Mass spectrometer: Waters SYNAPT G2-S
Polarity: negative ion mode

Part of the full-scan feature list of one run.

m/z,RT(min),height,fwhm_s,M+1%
109.029,2.28,3.0e4,9,5
364.136,2.28,2.6e4,3,-
269.112,2.28,2.5e4,4,-
132.045,2.28,1.1e4,5,10
151.039,2.28,1.0e4,9,11
210.076,2.28,8.5e3,4,-
286.000,2.28,5.7e3,7,15
250.070,2.28,5.6e3,3,-
287.123,2.28,5.3e3,4,-
429.078,2.30,3.0e5,4,19
404.188,2.30,1.3e5,6,16
253.049,2.30,9.6e4,4,13
642.083,2.30,7.8e4,4,26
175.024,2.30,2.1e4,4,6
617.194,2.30,1.3e4,6,-
319.137,2.30,1.3e4,4,13
113.024,2.30,1.2e4,4,-
415.156,2.30,5.4e3,4,-
222.079,2.30,5.0e3,4,-
295.127,2.32,1.6e5,3,12
287.021,2.32,1.2e4,4,-
508.133,2.32,9.2e3,3,-
401.177,2.33,5.0e4,4,18
459.087,2.33,2.9e4,3,24
332.078,2.33,1.6e4,3,14
283.059,2.33,5.7e3,3,-
387.162,2.35,2.4e4,4,17
348.084,2.37,2.0e5,5,11
708.118,2.37,1.1e5,3,27
495.113,2.37,2.1e4,5,-
522.107,2.37,1.3e4,4,-
741.127,2.37,1.1e4,5,-
129.055,2.37,7.7e3,6,-
314.096,2.37,6.2e3,5,-
447.150,2.37,5.7e3,4,-
222.025,2.39,5.3e4,4,-
371.131,2.39,5.3e4,4,17
584.137,2.39,8.0e3,4,-
404.188,2.41,3.1e5,4,15
617.193,2.41,5.0e4,4,26
256.063,2.41,9.7e3,4,-
213.075,2.41,6.9e3,6,-
650.203,2.41,6.8e3,4,-
347.131,2.43,9.0e3,7,20
415.156,2.43,7.9e3,5,25
301.138,2.43,5.0e3,5,-
236.058,2.43,4.9e3,8,-
250.070,2.45,4.4e4,4,12
132.030,2.45,1.0e4,3,-
295.127,2.47,1.1e4,4,14
299.075,2.48,3.2e4,3,13
243.122,2.48,5.0e3,3,-
644.099,2.50,1.8e4,4,29
293.013,2.50,1.5e4,5,9
193.034,2.50,5.8e3,5,-
431.093,2.52,3.6e5,4,17
863.191,2.52,1.3e5,4,37
172.097,2.52,2.7e4,3,-
255.064,2.52,2.7e4,4,-
435.136,2.52,1.7e4,4,-
175.024,2.52,1.6e4,5,7
146.060,2.52,1.4e4,5,-
130.087,2.52,1.3e4,3,-
190.050,2.52,1.3e4,3,-
275.021,2.52,8.9e3,10,12
113.024,2.52,7.4e3,5,-
885.171,2.52,6.9e3,4,52
239.090,2.52,6.1e3,4,-
222.076,2.52,6.1e3,4,-
192.066,2.53,7.4e4,3,-
225.112,2.53,1.2e4,4,-
201.112,2.53,5.1e3,6,-
307.137,2.55,6.0e4,5,12
224.091,2.55,2.6e4,4,-
172.990,2.55,2.5e4,11,7
319.137,2.55,1.7e4,5,16
416.188,2.55,1.7e4,5,18
293.061,2.55,1.5e4,6,13
403.192,2.55,6.9e3,5,-
463.083,2.55,5.8e3,7,-
253.033,2.57,1.9e4,5,13
401.177,2.57,1.4e4,8,21
174.022,2.57,1.3e4,4,-
130.998,2.57,8.1e3,5,-
103.003,2.57,5.2e3,5,-
418.203,2.61,7.2e4,3,-
273.005,2.61,2.3e4,13,-
193.049,2.61,5.9e3,14,14
429.077,2.63,6.0e4,3,17
253.049,2.63,5.5e3,3,-
163.039,2.65,1.6e4,4,8
399.161,2.65,1.2e4,4,19
119.049,2.65,9.9e3,4,11
252.049,2.65,6.4e3,4,-
172.097,2.67,1.1e5,3,7
130.087,2.67,6.5e4,3,-
159.065,2.67,2.8e4,4,-
295.127,2.67,2.6e4,4,14
363.125,2.67,1.1e4,4,18
115.076,2.67,8.6e3,6,-
405.207,2.67,8.5e3,4,-
218.995,2.67,8.3e3,20,10
214.107,2.68,1.3e4,5,12
416.187,2.68,1.1e4,6,22
241.106,2.68,5.7e3,4,-
215.091,2.68,5.4e3,4,-
189.076,2.70,3.1e4,4,8
347.131,2.70,1.2e4,5,-
129.055,2.70,5.8e3,4,-
227.127,2.70,5.3e3,5,-
371.130,2.72,5.6e3,4,21
283.080,2.73,4.0e4,3,-
360.144,2.73,8.6e3,5,18
380.058,2.73,7.8e3,18,-
113.024,2.73,5.9e3,5,-
182.081,2.75,8.1e4,4,-
173.081,2.75,9.3e3,5,-
254.047,2.75,4.9e3,5,19
194.045,2.80,1.5e5,4,8
231.076,2.80,1.3e5,3,10
150.055,2.80,1.0e5,4,-
433.108,2.80,4.9e4,4,-
347.131,2.80,2.5e4,5,16
479.113,2.80,8.7e3,5,-
156.045,2.80,5.0e3,3,-
399.161,2.81,1.3e4,4,21
431.093,2.83,3.2e5,4,17
863.191,2.83,3.6e4,3,-
635.189,2.83,1.3e4,4,31
644.098,2.83,1.0e4,4,29
374.132,2.83,8.2e3,4,-
453.075,2.83,7.9e3,4,17
170.081,2.83,6.5e3,4,-
255.064,2.83,5.5e3,4,-
246.014,2.85,1.6e4,16,12
375.162,2.85,8.8e3,4,-
401.177,2.88,1.7e4,5,19
297.095,2.88,9.7e3,4,-
212.001,2.90,2.5e5,13,7
245.011,2.90,2.1e5,16,-
242.138,2.90,5.1e4,4,10
172.097,2.90,3.7e4,4,-
303.179,2.90,2.1e4,4,15
403.192,2.90,9.1e3,6,16
247.008,2.90,8.0e3,15,-
184.097,2.92,2.5e5,3,7
430.203,2.92,1.4e4,4,-
891.149,2.93,3.0e5,5,39
445.072,2.93,2.9e5,6,17
269.043,2.93,1.1e5,5,12
658.078,2.93,3.5e4,6,21
175.024,2.93,2.0e4,5,6
113.024,2.93,8.4e3,5,6
691.087,2.93,6.4e3,6,39
194.081,2.93,6.1e3,4,-
913.129,2.93,5.5e3,5,44
165.055,2.96,3.5e4,5,7
147.044,2.96,1.4e4,5,-
253.049,2.96,7.1e3,4,-
299.053,2.96,5.2e3,5,-
361.146,2.98,1.4e4,6,17
475.082,2.98,9.6e3,5,25
240.122,2.98,7.8e3,4,-
228.122,2.98,5.5e3,3,-
217.107,3.00,6.5e4,4,9
345.152,3.00,1.1e4,4,17
203.001,3.01,2.8e4,41,10
164.034,3.03,5.2e3,4,-
219.122,3.05,1.3e4,5,10
447.088,3.07,4.8e5,4,17
895.179,3.07,2.6e5,4,39
349.147,3.07,1.5e5,4,13
271.059,3.07,7.5e4,4,13
175.024,3.07,2.0e4,5,7
797.238,3.07,1.9e4,4,36
660.093,3.07,1.3e4,4,32
917.161,3.07,1.2e4,4,46
228.122,3.07,8.7e3,4,13
113.024,3.07,7.2e3,5,8
172.097,3.08,1.9e5,4,7
367.181,3.08,5.3e3,4,18
128.107,3.08,5.3e3,4,-
642.170,3.08,5.1e3,4,32
201.112,3.15,1.1e4,5,13
183.101,3.15,5.5e3,5,-
591.163,3.16,7.0e3,5,28
222.076,3.16,5.9e3,18,12
320.114,3.16,5.5e3,12,20
278.105,3.16,5.0e3,4,19
175.096,3.18,1.1e4,4,-
361.146,3.20,3.5e4,4,15
347.131,3.20,1.7e4,4,15
244.117,3.20,8.8e3,4,-
281.112,3.21,1.1e5,4,12
204.065,3.21,6.5e4,4,10
242.138,3.21,1.6e4,5,14
237.123,3.21,1.0e4,4,-
303.093,3.21,7.2e3,4,-
195.113,3.21,5.1e3,4,-
383.167,3.25,3.6e4,4,19
